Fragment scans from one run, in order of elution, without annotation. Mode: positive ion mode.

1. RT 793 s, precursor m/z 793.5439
m/z,intensité
184.0712,1.00
725.5556,0.38
164.0074,0.26
726.5573,0.22
185.0781,0.22
727.5770,0.19
436.7130,0.18
666.4807,0.16
508.5450,0.15
166.0911,0.14
652.5399,0.14
654.5608,0.14
276.1576,0.13
284.2703,0.13
651.5400,0.12
204.0806,0.12
257.1383,0.12
522.5936,0.12
665.6695,0.12
523.6022,0.12
343.6581,0.11
437.2241,0.11
165.1307,0.11
205.1070,0.11
726.6068,0.11
253.1087,0.11
531.2382,0.11
713.4421,0.11
120.0835,0.10
257.1128,0.10
284.1060,0.10
498.6765,0.10
172.0920,0.10
256.1606,0.10
387.2976,0.10
493.3681,0.10

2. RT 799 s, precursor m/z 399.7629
m/z,intensité
337.2047,1.00
255.9989,0.71
184.0729,0.68
371.2667,0.56
370.2433,0.47
264.2662,0.42
319.1910,0.39
338.2056,0.33
104.1069,0.24
320.1915,0.23
370.7452,0.23
237.9916,0.22
379.2462,0.21
119.9550,0.18
259.1212,0.17
361.0872,0.17
362.2667,0.17
274.2448,0.17
262.0514,0.17
308.1742,0.16
380.2694,0.16
295.1968,0.16
252.1483,0.15
258.0418,0.15
240.0166,0.15
327.2315,0.15
362.7694,0.15
378.2379,0.15
356.1481,0.15
359.1858,0.15
335.2014,0.14
369.7431,0.14
185.0760,0.14
254.0070,0.14
262.1286,0.14
372.2746,0.14

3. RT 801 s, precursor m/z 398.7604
m/z,intensité
337.2029,1.00
319.1915,0.67
338.2152,0.44
339.2070,0.27
255.9992,0.25
371.2638,0.25
379.2542,0.25
264.2636,0.24
232.1263,0.20
320.1910,0.20
184.0709,0.19
297.2965,0.19
283.1363,0.17
237.9993,0.16
300.7685,0.16
197.0621,0.14
251.1328,0.14
278.9326,0.14
331.2183,0.14
259.1215,0.14
225.0454,0.14
380.7683,0.13
321.1964,0.13
363.2851,0.13
276.1673,0.13
135.1215,0.13
357.9886,0.13
336.9857,0.12
349.2451,0.12
366.2538,0.12
386.2975,0.12
316.3164,0.12
331.1472,0.12
379.8301,0.12
157.9904,0.12
254.0775,0.12

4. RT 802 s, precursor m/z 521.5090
m/z,intensité
371.2640,1.00
395.4798,0.83
451.4906,0.58
184.0674,0.57
403.1322,0.50
423.3033,0.48
242.0585,0.47
428.3531,0.47
406.7524,0.45
335.1141,0.45
462.9901,0.44
441.4864,0.43
150.9717,0.42
461.7377,0.42
204.0861,0.40
366.0677,0.40
446.4709,0.40
381.2106,0.39
480.4932,0.39
498.9870,0.39
507.5135,0.39
457.7693,0.38
461.1356,0.37
396.0746,0.37
132.1049,0.36
399.4486,0.36
442.4922,0.36
104.1048,0.35
389.2599,0.35
443.0542,0.35
456.7661,0.35
508.4992,0.35
387.3404,0.35
417.1717,0.35
498.4952,0.35
306.0838,0.34

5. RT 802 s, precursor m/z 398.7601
m/z,intensité
337.2021,1.00
319.1941,0.94
370.2444,0.24
362.2642,0.21
379.2388,0.20
151.1450,0.17
359.2534,0.16
317.1974,0.15
184.0699,0.14
256.0006,0.14
296.2899,0.14
315.2249,0.13
336.8959,0.13
146.9851,0.12
253.1720,0.12
247.1385,0.12
321.2642,0.12
338.2070,0.12
370.7456,0.12
188.9146,0.12
214.9140,0.12
109.1063,0.12
323.1897,0.11
218.1213,0.11
251.1233,0.11
373.0381,0.11
225.0901,0.11
281.1682,0.11
388.2542,0.11
164.0466,0.11
324.2105,0.11
339.2132,0.11
371.2661,0.11
180.1375,0.10
249.0454,0.10
313.1996,0.10

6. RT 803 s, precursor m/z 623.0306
m/z,intensité
623.0336,1.00
540.0093,0.55
477.9839,0.31
327.1486,0.22
558.0142,0.22
393.9706,0.21
214.9167,0.19
504.5844,0.19
188.9595,0.18
290.0066,0.17
455.9904,0.17
451.0738,0.17
553.7857,0.17
565.7034,0.16
264.2741,0.16
331.9808,0.16
302.8959,0.16
104.1089,0.16
143.9999,0.15
158.0679,0.15
460.7685,0.15
488.8214,0.15
463.2938,0.15
541.0117,0.15
344.8713,0.15
479.4828,0.15
610.1074,0.15
250.9092,0.14
282.9008,0.14
282.2759,0.14
316.9071,0.14
303.0551,0.13
353.9678,0.13
404.8382,0.13
475.9992,0.13
284.2767,0.13

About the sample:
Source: Homo sapiens
MS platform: maXis
Sample: dose: pH 6.5; material: cystic fibrosis sputum; treatment: culture in medium at set pH; clinical group: cystic fibrosis
Title: WinCF pH Experiment Dec 2015
Tags: Cystic Fibrosis
Repository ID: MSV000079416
